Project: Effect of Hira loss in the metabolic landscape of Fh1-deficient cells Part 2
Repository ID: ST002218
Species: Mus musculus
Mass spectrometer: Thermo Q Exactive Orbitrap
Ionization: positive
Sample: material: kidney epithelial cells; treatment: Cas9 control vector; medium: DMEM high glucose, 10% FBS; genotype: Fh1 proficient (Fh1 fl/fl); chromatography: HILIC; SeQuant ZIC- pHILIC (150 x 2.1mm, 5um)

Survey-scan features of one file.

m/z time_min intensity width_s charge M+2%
80.954 18.20 4.1e5 15 - -
606.753 18.20 3.7e5 9 - -
544.752 18.20 3.1e5 10 - -
420.751 18.20 2.9e5 9 - -
340.804 18.20 2.9e5 9 - -
384.793 18.20 2.8e5 9 - -
164.897 18.20 2.8e5 9 - -
322.858 18.20 2.3e5 10 - -
482.752 18.20 2.3e5 9 - -
362.812 18.20 2.1e5 9 - -
446.794 18.20 2.1e5 8 - -
338.832 18.20 1.9e5 9 - -
504.734 18.20 1.7e5 10 - -
122.946 18.20 1.6e5 11 - -
506.797 18.20 1.6e5 8 - -
356.778 18.20 1.5e5 9 - -
406.840 18.20 1.3e5 9 - -
750.672 18.20 1.3e5 10 - -
231.099 18.20 1.3e5 18 - -
546.751 18.20 1.2e5 8 - -
520.708 18.20 1.2e5 9 - -
232.842 18.22 9.6e5 9 - -
276.831 18.22 9.2e5 9 - -
314.787 18.22 8.8e5 8 - -
325.177 18.22 5.6e5 19 1 -
376.788 18.22 5.5e5 8 - -
398.770 18.22 4.9e5 9 - -
354.780 18.22 4.1e5 9 - -
278.829 18.22 3.4e5 8 - -
316.785 18.22 3.1e5 8 - -
234.840 18.22 3.0e5 8 - -
245.115 18.22 2.6e5 18 - -
198.923 18.22 2.3e5 18 - -
644.708 18.22 2.3e5 9 - -
400.767 18.22 2.0e5 9 - -
560.726 18.22 1.9e5 8 - -
522.770 18.22 1.8e5 8 - -
462.768 18.22 1.7e5 8 - -
476.744 18.22 1.6e5 8 - -
160.881 18.22 1.5e5 8 - -
582.708 18.22 1.5e5 6 - -
160.923 18.22 1.4e5 8 - -
422.814 18.22 1.4e5 8 - -
378.786 18.22 1.4e5 8 - -
744.664 18.22 1.3e5 10 - -
608.751 18.22 1.3e5 9 - -
160.891 18.22 1.2e5 10 - -
436.725 18.22 1.2e5 9 - -
243.981 18.25 5.9e5 22 - -
364.964 18.25 5.2e5 20 1 98
180.871 18.25 3.1e5 10 - -
368.958 18.25 1.8e5 20 - -
660.681 18.25 1.4e5 8 - -
414.743 18.25 1.2e5 6 - -
196.878 18.25 1.2e5 13 - -
98.984 18.27 5.6e5 24 - -
441.188 18.27 2.4e5 37 - -
234.918 18.31 2.3e5 5 - -
252.049 18.37 4.2e5 32 - -
332.162 18.37 1.1e5 24 - -
98.984 18.39 6.9e5 9 - -
277.095 18.39 3.3e5 27 - -
232.040 18.39 3.0e5 30 - -
421.173 18.39 2.2e5 27 - -
234.918 18.44 1.4e6 5 - -
290.884 18.44 9.3e5 23 - -
274.910 18.44 6.7e5 4 - -
334.874 18.44 4.8e5 22 - -
356.856 18.44 3.6e5 22 - -
203.223 18.44 3.3e5 116 - -
372.829 18.44 3.0e5 14 - -
312.892 18.44 2.7e5 14 - -
268.902 18.44 2.1e5 18 - -
396.848 18.44 2.1e5 20 - -
396.874 18.44 1.6e5 14 - -
418.856 18.44 1.6e5 23 - -
434.830 18.44 1.5e5 14 - -
252.890 18.44 1.3e5 4 - -
412.822 18.46 1.6e5 18 - -
224.128 18.67 1.2e5 150 - -
242.878 18.71 1.6e5 36 - -
202.886 18.71 1.2e5 37 - -
98.984 18.73 7.3e5 19 - -
184.073 18.80 3.9e5 161 - -
180.904 18.80 1.8e5 50 - -
111.067 18.80 1.2e5 109 - -
88.076 18.86 6.5e5 68 - -
89.107 18.86 5.6e5 96 - -
348.028 18.89 1.5e5 242 - -
226.904 19.01 2.4e5 55 - -
212.118 19.04 1.2e5 90 - -
186.912 19.06 2.3e5 71 - -
98.984 19.12 8.0e5 24 - -
212.125 19.12 1.3e5 9 - -
226.937 19.12 1.2e5 63 - -
425.214 19.14 1.2e5 73 - -
831.194 19.16 1.2e5 15 - -
98.984 19.27 7.8e5 17 - -
164.930 19.27 4.9e5 93 - -
72.081 19.29 5.2e5 100 - -
212.127 19.29 1.2e5 13 - -
200.172 19.31 3.5e5 211 - -
180.964 19.33 2.2e5 110 - -
88.076 19.36 5.3e5 10 - -
331.009 19.42 1.3e5 51 - -
186.944 19.44 1.8e5 105 - -
305.251 19.46 6.6e5 242 - -
142.948 19.48 3.8e5 146 - -
136.076 19.51 9.8e5 481 - -
98.984 19.51 7.9e5 5 - -
158.165 19.51 3.9e5 51 1 -
202.922 19.51 1.6e5 99 - -
88.076 19.53 6.1e5 6 - -
212.127 19.53 1.3e5 8 - -
288.225 19.57 3.2e5 221 - -
300.195 19.57 2.0e5 67 - -
123.040 19.59 4.8e5 158 - -
212.103 19.59 3.5e5 87 - -
140.971 19.59 3.0e5 154 - -
234.133 19.59 1.4e5 187 - -
212.178 19.59 1.3e5 41 - -
98.984 19.63 7.9e5 36 - -
88.076 19.63 5.9e5 21 - -
212.063 19.63 1.7e5 13 - -
164.067 19.70 3.2e5 168 - -
127.075 19.70 1.3e5 136 - -
236.112 19.72 1.4e5 197 - -
372.066 19.85 1.2e5 95 - -
102.055 19.85 1.2e5 193 - -
114.091 19.89 9.9e5 22 - -
88.076 19.96 5.6e5 15 - -
212.124 19.96 1.2e5 10 - -
287.149 20.00 1.7e5 219 - -
445.165 20.02 3.2e5 73 - -
423.183 20.02 3.0e5 63 1 -
212.078 20.04 1.3e5 14 - -
97.991 20.04 1.3e5 154 - -
270.148 20.15 1.2e5 63 - -
212.087 20.19 4.1e5 145 - -
331.009 20.21 1.3e5 54 - -
114.091 20.23 1.0e6 31 - -
98.984 20.23 8.1e5 22 - -
177.112 20.23 1.2e5 234 - -
253.133 20.25 1.7e5 19 - -
88.076 20.28 5.2e5 17 - -
382.200 20.28 1.5e5 78 - -
462.146 20.34 1.3e5 99 - -
139.018 20.53 1.9e5 154 - -
143.040 20.74 3.6e5 159 - -
193.095 20.77 2.2e5 34 - -
212.078 20.81 2.0e5 9 - -
212.181 20.81 1.2e5 60 - -
212.109 20.83 1.8e5 168 - -
127.075 20.83 1.4e5 83 - -
212.112 20.87 1.7e5 20 - -
212.075 20.89 1.3e5 24 - -
212.106 20.91 4.3e5 223 - -
831.111 20.91 1.2e5 23 - -
830.945 20.91 1.2e5 17 - -
129.139 20.96 4.8e5 129 - -
152.128 20.96 1.9e5 211 - -
212.081 21.00 2.1e5 75 - -
212.063 21.00 1.9e5 43 - -
212.128 21.04 1.6e5 46 - -
98.984 21.06 7.9e5 36 - -
331.009 21.06 1.3e5 13 - -
212.012 21.08 1.1e5 72 - -
406.222 21.10 1.4e5 20 - -
482.405 21.10 1.4e5 12 - -
273.097 21.13 1.4e5 18 - -
114.091 21.15 1.1e6 174 - -
420.259 21.15 5.7e5 13 1 -
506.296 21.15 3.0e5 10 1 -
448.290 21.15 2.7e5 11 - -
251.175 21.15 2.4e5 26 - -
259.154 21.15 1.9e5 14 - -
220.133 21.15 1.9e5 18 - -
361.222 21.17 1.0e6 13 1 -
329.159 21.17 8.3e5 12 1 -
438.379 21.17 1.3e5 15 - -
185.081 21.17 1.1e5 24 - -
98.984 21.19 8.3e5 8 - -
378.248 21.19 6.2e5 12 1 -
441.188 21.19 2.8e5 13 - -
434.274 21.19 1.4e5 17 - -
212.078 21.19 1.4e5 27 - -
161.096 21.19 1.1e5 18 - -
310.235 21.21 1.5e5 14 - -
383.204 21.21 1.3e5 14 - -
394.353 21.23 1.4e5 13 - -
316.248 21.23 1.4e5 10 - -
139.003 21.23 1.3e5 24 - -
209.165 21.23 1.2e5 20 - -
247.227 21.25 1.6e5 29 - -
350.326 21.25 1.2e5 17 - -
343.211 21.30 1.2e6 13 1 -
98.984 21.30 7.6e5 6 - -
290.186 21.30 2.3e5 19 - -
244.227 21.30 1.3e5 22 - -
388.227 21.32 3.7e5 19 1 -
269.138 21.32 2.0e5 13 - -
98.984 21.36 7.4e5 10 - -
279.159 21.36 6.8e5 33 - -
208.170 21.36 6.1e5 20 1 -
275.258 21.36 1.6e5 36 - -
205.086 21.36 1.3e5 37 - -
292.284 21.36 1.2e5 9 - -
258.279 21.38 2.2e5 18 - -
212.078 21.42 1.2e5 31 - -
200.201 21.51 1.4e5 23 - -
88.076 21.53 6.5e5 100 - -
220.169 21.53 2.4e5 19 - -
202.180 21.53 2.2e5 74 - -
98.984 21.55 8.0e5 15 - -
228.232 21.55 1.3e5 19 - -
83.060 21.62 8.5e5 36 - -
98.984 21.85 7.4e5 12 - -
404.187 21.89 5.8e5 29 - -
372.232 21.98 8.4e5 29 1 -
405.188 21.98 1.4e5 27 - -
98.984 22.00 7.2e5 17 - -
151.032 22.04 5.7e5 36 1 -
128.953 22.28 9.8e5 13 - -
98.984 22.28 7.1e5 20 - -
114.066 22.34 5.4e5 276 - -
88.076 22.36 6.9e5 32 - -
128.953 22.43 1.1e6 23 - -
288.149 22.43 3.9e5 36 1 -
431.198 22.49 4.6e5 50 - -
212.062 22.49 1.2e5 20 - -
432.201 22.60 1.2e5 41 - -
550.217 22.66 1.3e5 8 1 -
98.984 22.68 6.1e5 10 - -
358.216 22.72 1.4e5 41 - -
128.953 22.79 1.1e6 5 - -
98.984 22.87 6.6e5 11 - -
88.076 22.94 5.7e5 8 1 -
128.953 23.05 1.1e6 45 - -
88.076 23.05 7.4e5 14 - -
98.984 23.05 6.5e5 12 - -
212.105 23.07 2.6e5 23 - -
214.253 23.11 1.3e5 64 - -
326.378 23.13 3.2e5 43 - -
98.984 23.22 6.2e5 17 - -
212.105 23.24 2.2e5 11 - -
88.076 23.28 5.7e5 8 - -
114.066 23.43 5.7e5 66 - -
333.334 23.51 1.1e5 34 - -
228.268 23.54 9.6e5 33 1 -
304.300 23.64 5.2e5 46 1 -
332.331 23.64 3.7e5 54 - -
98.984 23.73 6.1e5 9 - -
128.953 23.88 9.7e5 11 - -
98.984 23.96 6.4e5 17 - -
98.984 24.13 6.0e5 8 - -
212.106 24.17 2.5e5 73 - -
98.984 24.24 5.9e5 6 - -
406.213 24.28 1.7e5 9 - -
98.984 24.43 6.3e5 33 - -
88.076 24.45 6.0e5 12 - -
88.076 24.85 5.8e5 28 - -
